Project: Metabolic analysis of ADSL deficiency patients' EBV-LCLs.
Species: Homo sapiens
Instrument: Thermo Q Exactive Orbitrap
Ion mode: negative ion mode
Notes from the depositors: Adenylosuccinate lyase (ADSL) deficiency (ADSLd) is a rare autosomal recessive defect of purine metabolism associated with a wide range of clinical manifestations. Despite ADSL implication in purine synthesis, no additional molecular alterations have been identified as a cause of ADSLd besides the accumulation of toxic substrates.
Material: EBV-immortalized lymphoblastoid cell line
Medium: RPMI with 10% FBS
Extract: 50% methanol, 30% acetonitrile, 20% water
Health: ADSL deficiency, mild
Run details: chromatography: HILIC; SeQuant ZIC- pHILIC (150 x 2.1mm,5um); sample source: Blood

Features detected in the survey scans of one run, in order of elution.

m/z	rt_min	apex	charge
394.851	18.05	2.3e5	-
207.953	18.05	2.2e5	-
246.930	18.05	1.9e5	-
685.776	18.05	1.9e5	-
665.780	18.05	1.8e5	-
264.908	18.05	1.7e5	-
162.951	18.05	1.2e5	-
134.973	18.05	1.2e5	-
180.926	18.05	1.1e5	-
802.744	18.05	8.4e4	-
674.799	18.05	7.5e4	-
71.014	18.05	7.2e4	-
824.727	18.07	5.8e5	-
328.880	18.07	3.8e5	-
293.920	18.07	2.3e5	-
310.935	18.07	1.9e5	-
311.892	18.07	1.7e5	-
654.789	18.07	1.2e5	-
166.950	18.07	1.1e5	-
771.744	18.07	1.0e5	-
94.979	18.07	7.3e4	-
352.894	18.07	5.1e4	-
171.960	18.09	5.3e5	-
296.919	18.09	5.0e5	-
187.955	18.09	4.4e5	-
150.962	18.09	4.4e5	-
362.892	18.09	3.0e5	-
270.943	18.09	2.4e5	-
462.869	18.09	2.2e5	-
200.957	18.09	2.1e5	-
453.851	18.09	1.9e5	-
368.384	18.09	1.7e5	2
344.878	18.09	1.6e5	-
184.977	18.09	1.6e5	-
632.793	18.09	1.5e5	-
118.952	18.09	1.4e5	-
376.907	18.09	1.2e5	-
436.845	18.09	1.2e5	-
791.741	18.09	1.1e5	-
237.932	18.09	9.7e4	-
295.405	18.09	9.3e4	-
144.969	18.09	8.9e4	-
372.893	18.09	8.8e4	-
166.951	18.09	8.6e4	-
340.910	18.09	4.9e4	-
306.922	18.09	4.7e4	-
246.943	18.11	6.7e5	-
440.885	18.11	5.4e5	-
204.971	18.11	3.8e5	-
314.900	18.11	3.2e5	-
718.762	18.11	3.2e5	-
402.884	18.11	2.4e5	-
364.874	18.11	2.1e5	-
147.963	18.11	2.0e5	-
343.897	18.11	1.9e5	-
359.892	18.11	1.7e5	-
401.370	18.11	1.7e5	-
164.978	18.11	1.6e5	-
165.973	18.11	1.6e5	-
227.948	18.11	1.6e5	-
128.981	18.11	1.6e5	-
468.856	18.11	1.3e5	-
370.873	18.11	1.2e5	-
568.833	18.11	1.2e5	-
417.856	18.11	9.0e4	-
288.888	18.11	7.2e4	-
222.915	18.13	7.1e5	-
250.940	18.13	4.7e5	-
262.908	18.13	4.4e5	-
73.030	18.13	4.3e5	-
182.989	18.13	2.8e5	-
590.815	18.13	2.2e5	-
389.878	18.13	1.9e5	-
434.844	18.13	1.9e5	-
230.948	18.13	1.8e5	-
431.868	18.13	1.5e5	-
208.954	18.13	1.5e5	-
652.790	18.13	1.4e5	-
124.983	18.13	1.4e5	-
99.006	18.13	1.3e5	-
115.001	18.13	1.2e5	-
82.974	18.13	1.2e5	-
191.950	18.13	1.1e5	-
100.979	18.13	1.1e5	-
290.933	18.13	9.5e4	-
416.900	18.13	5.3e4	-
102.990	18.15	4.6e5	-
145.984	18.15	3.9e5	-
162.953	18.15	3.7e5	-
162.966	18.15	2.9e5	-
277.925	18.15	2.4e5	-
291.896	18.15	2.3e5	-
348.388	18.15	2.2e5	-
228.941	18.15	2.1e5	-
100.002	18.15	9.6e4	-
673.767	18.15	9.5e4	-
306.898	18.15	9.3e4	-
325.904	18.15	4.9e4	-
101.989	18.17	5.5e5	-
375.870	18.17	4.1e5	-
408.855	18.17	3.9e5	-
158.944	18.17	3.2e5	-
253.927	18.17	2.2e5	-
100.996	18.17	2.0e5	-
840.701	18.17	1.5e5	-
162.981	18.17	1.5e5	-
266.929	18.17	1.4e5	-
184.994	18.17	5.0e4	-
100.957	18.17	4.9e4	-
456.835	18.19	6.1e5	-
355.873	18.19	4.7e5	-
628.772	18.19	3.8e5	-
100.989	18.19	3.0e5	-
224.916	18.19	2.6e5	-
100.975	18.19	1.9e5	-
312.894	18.19	1.2e5	-
82.974	18.19	7.8e4	-
522.807	18.22	5.3e5	-
500.826	18.22	3.2e5	-
328.889	18.22	2.7e5	-
562.800	18.22	2.6e5	-
284.899	18.22	2.3e5	-
734.735	18.22	1.2e5	-
567.801	18.22	9.1e4	-
223.028	18.22	8.4e4	-
71.983	18.22	6.9e4	-
72.970	18.24	6.8e5	-
102.056	18.24	5.7e5	-
372.878	18.24	3.8e5	-
118.958	18.24	3.2e5	-
394.862	18.24	2.0e5	-
456.861	18.24	1.5e5	-
363.861	18.24	1.4e5	-
280.883	18.24	6.7e4	-
160.849	18.24	5.9e4	-
138.999	18.24	5.8e4	-
199.098	18.24	5.6e4	-
266.914	18.26	3.3e5	-
538.780	18.26	1.8e5	-
272.901	18.26	1.4e5	-
344.853	18.26	1.1e5	-
383.857	18.26	7.4e4	-
432.816	18.28	6.3e5	-
222.924	18.28	4.7e5	-
100.990	18.28	2.2e5	-
472.809	18.28	1.8e5	-
344.863	18.28	8.9e4	-
472.835	18.28	7.9e4	-
196.098	18.28	7.2e4	-
290.894	18.28	6.1e4	-
282.904	18.28	6.0e4	-
304.861	18.28	5.4e4	-
350.896	18.28	5.1e4	-
96.985	18.28	5.1e4	-
366.844	18.30	7.1e5	-
516.799	18.30	1.8e5	-
206.929	18.30	1.7e5	-
76.970	18.30	1.6e5	-
424.830	18.30	1.4e5	-
368.842	18.30	1.1e5	-
554.755	18.30	1.1e5	-
410.835	18.30	1.1e5	-
488.784	18.30	9.2e4	-
532.774	18.30	8.9e4	-
180.952	18.30	8.4e4	-
434.815	18.30	7.6e4	-
116.955	18.30	7.3e4	-
250.037	18.30	5.3e4	-
203.929	18.30	5.0e4	-
129.092	18.32	5.2e5	-
448.790	18.32	3.5e5	-
388.853	18.32	2.2e5	-
161.958	18.32	1.4e5	-
278.882	18.32	1.3e5	-
384.817	18.32	1.1e5	-
570.729	18.32	8.9e4	-
450.789	18.32	8.6e4	-
288.875	18.32	7.8e4	-
163.937	18.32	6.0e4	-
304.870	18.34	6.9e5	-
382.819	18.34	3.6e5	-
238.889	18.34	3.4e5	-
344.824	18.34	1.9e5	-
166.936	18.34	1.5e5	-
426.809	18.34	1.3e5	-
184.947	18.34	1.3e5	-
174.918	18.34	1.2e5	-
548.747	18.34	1.1e5	-
488.809	18.34	7.9e4	-
366.870	18.34	7.3e4	-
360.827	18.34	6.4e4	-
198.963	18.34	6.1e4	-
187.934	18.34	4.9e4	-
404.827	18.36	2.8e5	-
140.940	18.36	2.4e5	-
464.764	18.36	2.1e5	-
125.900	18.36	1.9e5	-
116.955	18.36	1.2e5	-
196.906	18.36	1.1e5	-
116.972	18.36	8.8e4	-
406.825	18.36	8.1e4	-
320.835	18.36	8.0e4	-
222.903	18.36	7.3e4	-
158.950	18.36	7.1e4	-
94.993	18.39	6.2e5	-
73.030	18.39	3.8e5	-
244.932	18.39	2.9e5	-
100.965	18.39	2.7e5	-
306.868	18.39	1.3e5	-
564.721	18.39	9.2e4	-
284.886	18.39	9.0e4	-
400.791	18.39	7.9e4	-
360.837	18.39	7.2e4	-
216.931	18.39	7.1e4	-
210.882	18.39	7.0e4	-
114.938	18.39	6.1e4	-
482.737	18.39	5.9e4	-
117.955	18.39	5.0e4	-
194.908	18.41	7.0e5	-
141.974	18.41	6.2e5	-
260.906	18.41	6.1e5	-
282.888	18.41	4.6e5	-
420.801	18.41	2.9e5	-
292.828	18.41	2.8e5	-
119.002	18.41	1.9e5	-
123.981	18.41	1.6e5	-
442.783	18.41	1.6e5	-
156.940	18.41	1.6e5	-
398.818	18.41	1.4e5	-
360.798	18.41	1.1e5	-
300.860	18.41	9.6e4	-
504.783	18.41	8.4e4	-
466.762	18.41	8.4e4	-
586.702	18.41	6.2e4	-
240.858	18.41	5.5e4	-
196.932	18.41	5.0e4	-
298.862	18.43	5.0e5	-
358.800	18.43	4.6e5	-
254.863	18.43	2.6e5	-
278.852	18.43	2.4e5	-
398.792	18.43	2.4e5	-
322.842	18.43	2.3e5	-
74.968	18.43	1.8e5	-
172.926	18.43	1.7e5	-
177.931	18.43	1.5e5	-
338.816	18.43	1.5e5	-
480.738	18.43	1.3e5	-
382.844	18.43	1.3e5	-
183.965	18.43	1.2e5	-
458.757	18.43	9.6e4	-
414.767	18.43	9.4e4	-
182.910	18.43	8.2e4	-
374.774	18.43	8.1e4	-
294.826	18.43	7.8e4	-
242.895	18.43	7.2e4	-
304.849	18.43	6.1e4	-
580.694	18.43	5.5e4	-
190.892	18.43	5.4e4	-
360.863	18.43	4.7e4	-
336.818	18.45	5.2e5	-
254.872	18.45	2.0e5	-
156.914	18.45	2.0e5	-
238.898	18.45	1.9e5	-
144.954	18.45	1.6e5	-
218.914	18.45	1.6e5	-
436.775	18.45	1.5e5	-
134.970	18.45	1.2e5	-
196.926	18.45	1.2e5	-
262.904	18.45	1.1e5	-
116.947	18.45	9.9e4	-
134.926	18.45	9.4e4	-
422.799	18.45	8.7e4	-
496.712	18.45	7.7e4	-
256.863	18.45	6.4e4	-
376.801	18.45	6.3e4	-
116.973	18.45	5.9e4	-
174.915	18.45	5.7e4	-
172.024	18.45	5.0e4	-
266.011	18.45	4.8e4	-
116.956	18.47	1.1e5	-
520.757	18.47	6.5e4	-
194.949	18.47	6.4e4	-
542.738	18.47	5.8e4	-
526.765	18.47	5.2e4	-
216.907	18.47	4.8e4	-
116.967	18.47	4.7e4	-
116.929	18.51	2.7e5	-
123.946	18.51	7.5e4	-
160.942	18.51	4.9e4	-
123.902	18.53	4.7e5	-
532.772	18.56	4.8e4	-
306.077	18.56	4.8e4	-
432.816	18.60	1.8e5	-
219.186	18.60	8.4e4	-
114.938	18.60	6.7e4	-
115.004	18.60	5.3e4	-
554.754	18.60	5.2e4	-
129.092	18.64	4.6e5	-
538.781	18.64	5.8e4	-
102.056	18.66	5.7e5	-
125.900	18.66	1.7e5	-
122.968	18.70	5.7e5	-
129.092	18.70	5.0e5	-
350.871	18.70	2.0e5	-
416.843	18.70	1.9e5	-
219.185	18.70	8.5e4	-
456.835	18.70	7.4e4	-
522.807	18.70	7.3e4	-
344.853	18.70	6.4e4	-
352.865	18.70	6.4e4	-
405.847	18.70	6.3e4	-
410.825	18.70	6.1e4	-
130.964	18.70	5.4e4	-
516.790	18.70	5.0e4	-
450.818	18.70	4.9e4	-
500.826	18.70	4.9e4	-
178.815	18.72	5.9e4	-
628.772	18.72	4.7e4	-
115.004	18.75	6.0e4	-
375.870	18.75	5.0e4	-
355.873	18.77	7.0e4	-
114.938	18.77	5.6e4	-
101.981	18.79	9.6e4	-
158.944	18.79	8.8e4	-
102.056	18.81	5.5e5	-
99.009	18.85	6.4e4	-
400.869	18.87	3.6e5	-
364.874	18.87	9.2e4	-
397.860	18.87	8.4e4	-
367.883	18.87	7.3e4	-
606.781	18.87	4.8e4	-
334.897	18.89	3.7e5	-
440.861	18.89	1.2e5	-
344.878	18.89	1.2e5	-
125.900	18.89	1.2e5	-
347.886	18.89	1.1e5	-
506.833	18.89	8.7e4	-
129.019	18.92	7.1e4	-
612.798	18.96	6.9e4	-
129.092	18.98	4.8e5	-
195.906	18.98	2.7e5	-
117.929	18.98	2.0e5	-
123.947	18.98	1.4e5	-
291.896	18.98	1.1e5	-
272.883	18.98	1.0e5	-
192.911	18.98	1.0e5	-
311.892	18.98	8.9e4	-
114.934	18.98	8.3e4	-
196.903	18.98	7.8e4	-
118.927	18.98	5.5e4	-
500.815	19.02	7.0e4	-
408.856	19.02	5.2e4	-
102.056	19.04	5.9e5	-
99.009	19.06	5.3e4	-
123.902	19.13	3.2e5	-
115.040	19.15	3.7e5	1
125.900	19.17	9.2e4	-
129.092	19.19	4.7e5	-
80.012	19.19	4.2e5	-
123.947	19.19	1.4e5	-
417.857	19.19	5.9e4	-
115.004	19.19	5.6e4	-
114.938	19.21	7.9e4	-
129.092	19.26	4.7e5	-
78.919	19.30	2.2e5	-
76.970	19.34	1.7e5	-
115.004	19.34	5.9e4	-
125.900	19.36	1.0e5	-
99.009	19.36	6.5e4	-
156.943	19.38	6.5e5	-
146.966	19.38	3.5e5	-
80.012	19.40	3.5e5	-
129.092	19.43	4.7e5	-
114.938	19.43	7.0e4	-
125.900	19.45	9.3e4	-
115.040	19.47	3.8e5	-
95.980	19.51	2.7e5	-
219.208	19.51	5.7e4	-
115.040	19.59	3.9e5	-
200.933	19.62	4.8e4	-
102.056	19.66	5.2e5	-
114.938	19.68	7.7e4	-
115.040	19.70	4.2e5	-
115.004	19.70	6.0e4	-
129.092	19.72	5.2e5	-
125.900	19.72	1.1e5	-
219.164	19.72	9.1e4	-
219.167	19.72	8.1e4	-
114.952	19.76	6.3e4	-
102.056	19.79	5.5e5	-
98.025	19.79	3.1e5	-
85.030	19.79	2.9e5	-
96.960	19.79	8.0e4	-
341.869	19.91	6.5e4	-
129.092	20.00	4.8e5	-
118.009	20.00	6.6e4	-
272.884	20.04	6.1e4	-
196.903	20.04	5.2e4	-
114.938	20.08	8.4e4	-
361.866	20.11	5.7e4	-
